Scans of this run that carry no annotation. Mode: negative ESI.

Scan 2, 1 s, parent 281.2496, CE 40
# ProductMz	RA
161.059	0.01
281.249	1.00

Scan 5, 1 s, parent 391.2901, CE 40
# ProductMz	RA
57.031	0.05
59.013	1.00
73.915	0.05
106.146	0.05
116.010	0.05
301.783	0.08
377.241	0.06

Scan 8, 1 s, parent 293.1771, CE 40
# ProductMz	RA
96.959	0.24
136.089	0.36
146.908	0.23
192.114	0.37
193.159	0.87
220.147	0.61
221.154	1.00
236.105	0.71
249.186	0.18
293.176	0.78

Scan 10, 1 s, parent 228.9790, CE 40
# ProductMz	RA
83.024	1.00
160.977	0.14
228.979	0.37

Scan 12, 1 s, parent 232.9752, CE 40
# ProductMz	RA
59.013	1.00
132.867	0.24
134.864	0.35
188.985	0.10
214.915	0.02
232.976	0.07

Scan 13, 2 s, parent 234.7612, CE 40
# ProductMz	RA
54.916	0.07
59.013	0.60
78.983	0.08
122.961	0.08
132.867	0.23
134.864	1.00
136.862	0.56
234.761	0.21

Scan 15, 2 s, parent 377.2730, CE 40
# ProductMz	RA
102.069	0.66
112.115	0.61
217.045	0.64
301.801	1.00
329.957	0.70

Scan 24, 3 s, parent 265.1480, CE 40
# ProductMz	RA
54.707	0.07
62.571	0.07
96.959	1.00
115.754	0.08
173.827	0.08
265.149	0.79

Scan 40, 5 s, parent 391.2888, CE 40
# ProductMz	RA
59.013	1.00
77.966	0.04
110.010	0.05
199.006	0.04
277.301	0.05

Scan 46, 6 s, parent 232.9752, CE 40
# ProductMz	RA
59.013	1.00
188.985	0.12
214.912	0.02
232.976	0.08

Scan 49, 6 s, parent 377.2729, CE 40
# ProductMz	RA
51.026	0.71
67.891	1.00
80.748	0.78
88.544	0.76
205.283	0.76
336.286	0.83

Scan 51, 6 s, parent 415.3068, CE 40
# ProductMz	RA
59.013	1.00
281.084	0.21
301.769	0.22
301.803	0.28
313.952	0.18
342.991	0.20
387.921	0.22

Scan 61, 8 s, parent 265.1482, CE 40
# ProductMz	RA
96.959	0.93
151.348	0.08
164.166	0.07
168.766	0.09
201.708	0.08
265.148	1.00

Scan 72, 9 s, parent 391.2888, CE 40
# ProductMz	RA
59.013	1.00
62.450	0.04
69.866	0.05
99.772	0.05
117.469	0.04
119.069	0.06
146.332	0.05
151.693	0.04
216.498	0.05
301.791	0.11

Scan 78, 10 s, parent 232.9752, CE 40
# ProductMz	RA
59.013	1.00
188.985	0.08
214.914	0.06
232.975	0.09

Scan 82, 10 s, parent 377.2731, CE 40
# ProductMz	RA
75.957	0.36
118.074	0.40
180.864	0.39
301.786	1.00

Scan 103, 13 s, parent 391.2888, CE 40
# ProductMz	RA
59.013	1.00
129.831	0.04
301.804	0.09

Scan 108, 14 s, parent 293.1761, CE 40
# ProductMz	RA
96.959	0.22
136.088	0.26
192.116	0.33
193.159	0.81
205.120	0.13
220.147	0.42
221.154	1.00
236.104	0.59
249.186	0.23
293.177	0.81

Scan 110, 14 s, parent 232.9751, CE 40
# ProductMz	RA
58.090	0.05
59.013	1.00
78.885	0.05
188.985	0.12
214.913	0.21

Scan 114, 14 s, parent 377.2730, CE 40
# ProductMz	RA
62.322	0.43
134.251	0.45
176.175	0.41
263.583	0.46
301.793	1.00

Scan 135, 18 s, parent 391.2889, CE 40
# ProductMz	RA
59.013	1.00
61.820	0.04
67.081	0.05
79.616	0.04
99.544	0.05
301.803	0.09

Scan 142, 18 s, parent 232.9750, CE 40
# ProductMz	RA
59.012	1.00
126.999	0.07
214.914	0.23
227.063	0.06
232.977	0.05

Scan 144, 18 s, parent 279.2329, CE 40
# ProductMz	RA
70.990	0.06
179.787	0.06
195.900	0.05
213.956	0.06
226.142	0.06
279.233	1.00

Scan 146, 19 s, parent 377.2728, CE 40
# ProductMz	RA
109.000	0.51
196.103	0.43
301.790	1.00
318.912	0.44
328.930	0.51
338.928	0.58

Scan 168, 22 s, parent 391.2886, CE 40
# ProductMz	RA
59.012	1.00
96.026	0.04
285.234	0.05
301.805	0.07

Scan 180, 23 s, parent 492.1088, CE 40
# ProductMz	RA
57.000	0.26
184.877	0.67
220.853	1.00
444.280	0.35
456.135	0.70

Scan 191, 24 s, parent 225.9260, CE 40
# ProductMz	RA
52.996	0.03
53.912	0.04
57.033	0.32
61.987	1.00
141.001	0.06
156.012	0.12
225.925	0.25

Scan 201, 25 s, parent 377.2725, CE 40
# ProductMz	RA
52.285	0.27
63.545	0.25
67.744	0.23
97.510	0.24
101.774	0.24
110.689	0.26
183.921	0.22
283.290	0.24
301.785	1.00
306.637	0.23

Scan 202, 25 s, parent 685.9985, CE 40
# ProductMz	RA
79.956	0.14
98.955	0.08
120.050	0.03
298.904	0.04
298.943	1.00
301.794	0.04
353.314	0.03
363.931	0.03
368.222	0.02
575.811	0.03

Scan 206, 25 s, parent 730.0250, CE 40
# ProductMz	RA
79.956	0.13
89.940	0.11
237.221	0.11
298.942	1.00
301.787	0.19
440.516	0.12

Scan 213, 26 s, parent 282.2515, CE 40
# ProductMz	RA
65.006	0.04
150.040	0.08
205.817	0.05
238.110	0.04
282.252	1.00

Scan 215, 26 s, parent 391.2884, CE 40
# ProductMz	RA
59.013	1.00

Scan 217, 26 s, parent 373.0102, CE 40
# ProductMz	RA
59.012	0.94
127.000	1.00
141.016	0.75
209.004	0.08
223.019	0.03

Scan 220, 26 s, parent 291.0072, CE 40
# ProductMz	RA
59.012	1.00
127.000	1.00
141.016	0.48

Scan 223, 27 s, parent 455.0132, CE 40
# ProductMz	RA
59.013	1.00
127.000	0.79
141.016	0.90
209.004	0.14
291.007	0.08
301.777	0.08
309.159	0.06

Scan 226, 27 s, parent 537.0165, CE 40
# ProductMz	RA
59.012	0.91
127.000	1.00
141.016	0.96
209.003	0.28
223.020	0.18
268.068	0.11
290.792	0.11
291.005	0.24
301.789	0.30

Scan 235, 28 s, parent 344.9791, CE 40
# ProductMz	RA
59.013	0.33
112.984	1.00
127.000	0.69
141.016	0.15
190.105	0.12
220.965	0.13

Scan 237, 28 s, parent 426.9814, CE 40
# ProductMz	RA
59.013	0.54
87.877	0.22
112.984	1.00
127.000	1.00
141.016	0.37
193.018	0.22
194.239	0.21
213.224	0.23
301.804	0.48

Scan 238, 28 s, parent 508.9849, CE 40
# ProductMz	RA
53.005	0.18
59.012	0.44
110.874	0.18
112.985	0.57
127.000	1.00
214.209	0.22
280.699	0.20
301.798	0.31
354.960	0.21
370.370	0.22

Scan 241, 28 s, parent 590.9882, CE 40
# ProductMz	RA
52.898	0.26
59.012	0.38
112.984	0.65
127.000	1.00
141.016	0.49
192.013	0.34
217.269	0.25
301.808	0.47
438.323	0.32

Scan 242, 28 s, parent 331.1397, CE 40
# ProductMz	RA
59.013	1.00
66.018	0.22
87.008	0.31
97.065	0.30
112.984	0.92
127.000	0.31
157.073	0.23
301.800	0.37
315.871	0.22

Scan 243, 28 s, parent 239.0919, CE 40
# ProductMz	RA
57.033	0.70
59.013	0.41
83.013	0.27
111.044	0.35
139.076	0.30
151.112	0.47
195.103	0.23
195.138	1.00
207.040	0.45
239.093	0.56

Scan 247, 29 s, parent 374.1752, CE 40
# ProductMz	RA
59.013	0.52
99.056	0.69
141.066	0.34
169.097	0.71
189.070	1.00
213.258	0.30
301.800	0.76
374.176	0.98

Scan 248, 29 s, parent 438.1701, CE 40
# ProductMz	RA
50.048	0.25
93.860	0.22
93.866	0.21
99.055	0.29
101.054	0.21
157.041	0.22
186.056	0.32
189.070	0.41
313.975	0.27
408.160	1.00

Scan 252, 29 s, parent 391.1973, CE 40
# ProductMz	RA
59.013	1.00
87.008	0.25
97.064	0.13
301.796	0.18

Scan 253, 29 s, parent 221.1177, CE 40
# ProductMz	RA
59.013	0.50
149.096	0.14
177.128	0.11
190.090	0.05
221.118	1.00

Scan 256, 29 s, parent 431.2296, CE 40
# ProductMz	RA
59.013	1.00
66.063	0.48
83.024	0.44
86.031	0.43
87.008	0.77
113.070	0.69
169.187	0.52
301.800	0.80
375.703	0.50
431.231	0.95

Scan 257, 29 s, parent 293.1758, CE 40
# ProductMz	RA
130.903	0.08
136.089	0.08
192.115	0.10
193.159	0.17
220.146	0.65
220.169	0.10
221.132	0.13
221.154	1.00
236.104	0.73
293.177	0.32

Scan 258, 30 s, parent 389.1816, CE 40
# ProductMz	RA
54.913	0.20
57.033	0.27
59.013	1.00
97.065	0.39
99.044	0.27
111.035	0.25
171.838	0.26
301.805	0.28

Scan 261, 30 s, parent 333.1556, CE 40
# ProductMz	RA
57.033	0.54
59.013	0.63
87.007	0.57
155.900	0.49
228.987	0.45
301.791	1.00
333.157	0.59

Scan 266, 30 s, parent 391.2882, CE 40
# ProductMz	RA
59.013	1.00
87.008	0.10
155.986	0.07
188.871	0.07
238.221	0.06
301.798	0.11

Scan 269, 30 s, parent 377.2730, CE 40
# ProductMz	RA
59.013	0.86
61.987	0.79
220.105	0.69
301.780	1.00

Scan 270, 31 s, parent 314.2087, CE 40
# ProductMz	RA
73.040	0.35
87.055	0.65
123.975	0.33
129.102	1.00
201.132	0.32
238.193	0.52
267.778	0.37
282.185	0.38
314.208	0.53

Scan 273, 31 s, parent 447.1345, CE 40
# ProductMz	RA
61.987	0.07
67.016	0.07
78.958	0.19
149.000	0.15
224.182	0.08
301.803	0.10
447.134	1.00

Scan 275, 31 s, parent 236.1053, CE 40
# ProductMz	RA
86.016	0.09
94.947	0.08
148.052	0.09
177.092	0.42
192.116	0.28
236.105	1.00

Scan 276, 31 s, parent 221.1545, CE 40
# ProductMz	RA
59.013	0.12
164.084	0.05
165.907	0.03
221.154	1.00

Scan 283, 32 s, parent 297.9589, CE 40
# ProductMz	RA
75.928	0.04
77.964	1.00
184.043	0.10
297.959	0.55

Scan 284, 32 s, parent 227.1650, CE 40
# ProductMz	RA
57.033	0.13
79.028	0.05
104.061	0.05
183.176	0.06
227.165	1.00

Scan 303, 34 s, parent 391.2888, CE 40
# ProductMz	RA
59.013	1.00
110.040	0.04
301.775	0.05

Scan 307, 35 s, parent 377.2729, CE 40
# ProductMz	RA
70.152	0.44
110.941	0.48
138.018	0.45
158.594	0.42
301.790	1.00
348.477	0.46

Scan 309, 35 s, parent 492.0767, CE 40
# ProductMz	RA
61.987	1.00
103.432	0.18
121.732	0.19
155.989	0.19
173.330	0.19
301.785	0.35

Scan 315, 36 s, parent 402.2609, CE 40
# ProductMz	RA
56.121	0.04
61.987	1.00
128.362	0.04
219.019	0.04

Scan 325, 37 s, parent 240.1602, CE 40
# ProductMz	RA
159.966	0.23
196.171	0.40
233.829	0.22
240.160	1.00

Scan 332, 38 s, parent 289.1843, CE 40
# ProductMz	RA
63.961	1.00
64.088	0.52
128.052	0.55
289.185	0.62

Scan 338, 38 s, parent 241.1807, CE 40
# ProductMz	RA
62.016	0.09
77.002	0.11
118.834	0.08
155.984	0.10
241.181	1.00

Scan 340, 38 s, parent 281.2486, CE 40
# ProductMz	RA
281.142	0.01
281.248	1.00

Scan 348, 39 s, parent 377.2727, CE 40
# ProductMz	RA
101.370	0.55
109.223	0.64
175.439	0.57
245.543	0.57
295.908	0.52
295.948	0.55
301.778	1.00

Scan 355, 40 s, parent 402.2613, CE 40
# ProductMz	RA
61.987	1.00
140.004	0.20
158.840	0.20
242.076	0.22
289.974	0.22
301.782	0.44

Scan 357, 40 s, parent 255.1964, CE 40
# ProductMz	RA
63.982	0.05
104.111	0.05
109.007	0.05
110.140	0.05
154.820	0.05
154.946	0.08
168.196	0.05
172.957	0.06
173.084	0.05
255.197	1.00

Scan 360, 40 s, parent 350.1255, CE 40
# ProductMz	RA
61.987	0.08
96.959	0.62
234.889	0.06
265.148	1.00
301.787	0.13
316.706	0.08
350.127	0.14

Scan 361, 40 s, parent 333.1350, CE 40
# ProductMz	RA
333.209	0.64
333.280	1.00
359.643	0.51
1489.130	0.45
1712.697	0.57
3935.252	0.52

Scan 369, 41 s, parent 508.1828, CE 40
# ProductMz	RA
55.874	0.11
58.994	0.12
61.987	1.00
311.815	0.12

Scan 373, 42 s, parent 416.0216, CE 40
# ProductMz	RA
59.013	1.00
118.048	0.16
301.775	0.21
301.810	0.30

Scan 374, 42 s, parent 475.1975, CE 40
# ProductMz	RA
57.537	0.55
196.756	0.53
225.393	0.47
261.257	0.60
262.684	0.56
301.783	1.00
360.730	0.54

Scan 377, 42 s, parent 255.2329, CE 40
# ProductMz	RA
74.904	0.01
255.233	1.00

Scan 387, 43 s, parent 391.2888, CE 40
# ProductMz	RA
51.233	0.04
52.346	0.04
59.013	1.00
61.379	0.04
67.220	0.03
77.628	0.05
139.781	0.04
207.328	0.04
301.795	0.06

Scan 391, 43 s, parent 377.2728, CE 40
# ProductMz	RA
79.882	0.61
138.089	0.71
167.962	0.54
282.260	0.65
301.781	1.00
343.099	0.60

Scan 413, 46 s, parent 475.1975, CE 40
# ProductMz	RA
60.004	0.51
76.347	0.60
147.916	0.53
301.795	1.00

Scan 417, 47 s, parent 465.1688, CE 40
# ProductMz	RA
70.991	0.71
301.801	1.00
416.132	0.63
432.905	0.69

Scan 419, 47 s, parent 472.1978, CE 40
# ProductMz	RA
70.466	0.52
221.774	0.57
301.787	1.00
358.625	0.66

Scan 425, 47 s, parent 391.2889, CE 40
# ProductMz	RA
59.013	1.00
61.049	0.03
84.935	0.04
135.073	0.04
267.113	0.04
301.791	0.07

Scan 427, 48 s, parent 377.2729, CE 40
# ProductMz	RA
58.913	0.77
62.023	0.72
196.204	0.90
278.824	0.80
301.801	1.00
351.018	0.88

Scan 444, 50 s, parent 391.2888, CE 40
# ProductMz	RA
53.025	0.06
53.942	0.07
59.013	0.11
156.114	0.08
183.012	0.24
185.068	0.08
218.969	0.07
274.924	0.07
301.792	0.16
311.170	1.00

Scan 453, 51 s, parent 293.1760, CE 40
# ProductMz	RA
85.039	0.11
96.960	0.11
136.088	0.29
192.115	0.33
193.160	0.76
220.147	0.50
221.154	1.00
236.105	0.54
249.187	0.18
293.178	0.59

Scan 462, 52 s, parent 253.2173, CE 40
# ProductMz	RA
56.073	0.02
253.217	1.00

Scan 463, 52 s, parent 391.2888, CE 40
# ProductMz	RA
59.013	1.00
71.810	0.03
72.131	0.03
78.635	0.04
85.694	0.04
131.435	0.04
192.610	0.04

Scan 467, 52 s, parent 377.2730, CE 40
# ProductMz	RA
51.233	0.76
172.484	0.83
176.759	0.71
301.808	1.00

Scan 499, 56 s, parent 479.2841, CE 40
# ProductMz	RA
96.959	1.00
146.177	0.10
154.057	0.09
301.792	0.31
479.284	0.86

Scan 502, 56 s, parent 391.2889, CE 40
# ProductMz	RA
59.013	1.00
77.874	0.04
220.979	0.04
301.804	0.06

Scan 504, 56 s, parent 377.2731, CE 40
# ProductMz	RA
73.474	0.47
95.839	0.54
104.937	0.50
186.678	0.52
301.793	1.00

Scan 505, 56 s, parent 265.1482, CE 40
# ProductMz	RA
51.734	0.06
59.751	0.07
76.884	0.06
96.487	0.08
96.959	1.00
110.629	0.08
118.436	0.07
144.331	0.06
169.489	0.07
265.148	0.94

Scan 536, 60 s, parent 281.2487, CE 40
# ProductMz	RA
263.018	0.01
281.248	1.00

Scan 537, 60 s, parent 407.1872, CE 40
# ProductMz	RA
133.161	0.07
165.139	0.08
183.012	0.29
188.879	0.07
239.252	0.09
301.790	0.10
311.206	0.08
314.360	0.09
325.184	1.00

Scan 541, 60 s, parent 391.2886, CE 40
# ProductMz	RA
59.013	1.00
87.970	0.03
96.959	0.04
98.947	0.03
182.924	0.04
207.861	0.03
254.031	0.03
273.891	0.04
274.994	0.05
301.782	0.05

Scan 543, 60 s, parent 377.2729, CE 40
# ProductMz	RA
50.372	0.37
87.398	0.33
93.620	0.42
278.754	0.37
301.795	1.00

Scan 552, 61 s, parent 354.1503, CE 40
# ProductMz	RA
50.944	0.07
64.080	0.07
73.029	0.07
99.925	1.00
162.937	0.07
175.884	0.06
210.989	0.07
301.786	0.07
354.150	0.62

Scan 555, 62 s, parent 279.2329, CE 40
# ProductMz	RA
143.213	0.06
279.233	1.00

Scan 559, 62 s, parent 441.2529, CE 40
# ProductMz	RA
59.013	0.15
96.953	0.12
96.958	0.51
111.922	0.12
180.962	0.11
280.829	0.11
301.790	0.18
362.293	0.13
405.036	0.11
441.252	1.00

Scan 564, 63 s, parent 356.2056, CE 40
# ProductMz	RA
61.987	1.00
99.925	0.11
137.835	0.10
167.150	0.11
271.229	0.18
301.800	0.16
356.204	0.21

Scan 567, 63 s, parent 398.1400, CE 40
# ProductMz	RA
99.925	1.00
301.795	0.60
354.152	0.94
377.907	0.27

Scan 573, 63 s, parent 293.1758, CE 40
# ProductMz	RA
96.959	0.50
136.088	0.29
192.115	0.23
193.159	0.64
220.147	0.46
221.155	0.81
234.897	0.09
236.105	0.70
249.187	0.19
293.178	1.00

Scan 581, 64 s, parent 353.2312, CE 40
# ProductMz	RA
62.034	0.11
70.916	0.11
96.959	0.17
109.085	0.10
225.222	0.48
271.228	1.00
301.798	0.16

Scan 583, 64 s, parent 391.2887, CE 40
# ProductMz	RA
58.732	0.03
59.013	1.00
86.518	0.03
123.073	0.03
251.506	0.03
251.536	0.03
301.790	0.05

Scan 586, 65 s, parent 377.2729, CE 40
# ProductMz	RA
50.942	0.66
74.879	0.63
176.026	0.84
296.848	0.83
301.776	1.00
301.807	1.00
303.088	0.86

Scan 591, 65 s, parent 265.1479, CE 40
# ProductMz	RA
52.221	0.06
68.357	0.07
71.260	0.07
83.239	0.06
96.815	0.07
96.959	1.00
195.603	0.06
202.462	0.06
265.148	0.88

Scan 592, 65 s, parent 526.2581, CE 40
# ProductMz	RA
77.050	0.29
301.218	1.00
301.775	0.33
301.810	0.42
383.259	0.29

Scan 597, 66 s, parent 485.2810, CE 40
# ProductMz	RA
53.920	0.03
53.923	0.03
62.963	0.04
78.958	0.03
96.959	0.08
275.876	0.03
316.802	0.02
410.008	0.03
469.251	0.13
485.282	1.00

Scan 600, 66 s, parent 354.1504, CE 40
# ProductMz	RA
62.035	0.06
99.925	1.00
115.920	0.09
185.153	0.06
301.775	0.07
338.326	0.07
354.149	0.60

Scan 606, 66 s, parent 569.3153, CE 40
# ProductMz	RA
52.898	0.13
72.898	0.11
301.809	0.12
485.283	1.00

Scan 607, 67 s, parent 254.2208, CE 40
# ProductMz	RA
50.176	0.12
52.158	0.09
62.183	0.10
64.564	0.09
188.876	0.11
254.221	1.00

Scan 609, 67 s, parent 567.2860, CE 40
# ProductMz	RA
53.920	0.05
62.963	0.04
63.891	0.03
252.770	0.03
301.783	0.09
374.370	0.03
469.251	0.08
485.283	1.00

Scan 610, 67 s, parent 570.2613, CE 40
# ProductMz	RA
53.920	0.04
62.963	0.05
301.770	0.05
301.806	0.06
469.252	0.09
485.282	1.00
486.285	0.23
491.284	0.03
532.687	0.03
570.262	0.22

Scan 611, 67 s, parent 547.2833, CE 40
# ProductMz	RA
113.999	0.12
154.808	0.12
301.809	0.41
485.282	1.00

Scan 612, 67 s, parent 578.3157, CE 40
# ProductMz	RA
58.018	0.05
183.842	0.06
444.456	0.05
469.251	0.08
485.282	1.00

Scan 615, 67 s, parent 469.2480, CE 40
# ProductMz	RA
64.091	0.08
78.958	0.08
301.793	0.27
326.805	0.08
453.227	0.15
454.349	0.08
469.251	1.00

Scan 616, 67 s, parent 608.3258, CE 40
# ProductMz	RA
56.062	0.07
58.924	0.05
65.922	0.05
247.738	0.07
301.787	0.42
351.997	0.07
411.023	0.07
485.283	1.00
486.287	0.08

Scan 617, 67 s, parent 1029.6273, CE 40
# ProductMz	RA
280.126	0.03
301.771	0.02
301.806	0.02
469.251	0.10
485.283	1.00

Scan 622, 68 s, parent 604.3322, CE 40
# ProductMz	RA
135.080	0.10
301.784	0.12
321.669	0.11
485.282	1.00

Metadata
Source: Homo sapiens; Rickettsia parkeri
Acquired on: Thermo Q Exactive HF hybrid Orbitrap
Strain: A549
Time: 4 days
Material: A549 cells
Treatment: Rickettsia parkeri infection
Title: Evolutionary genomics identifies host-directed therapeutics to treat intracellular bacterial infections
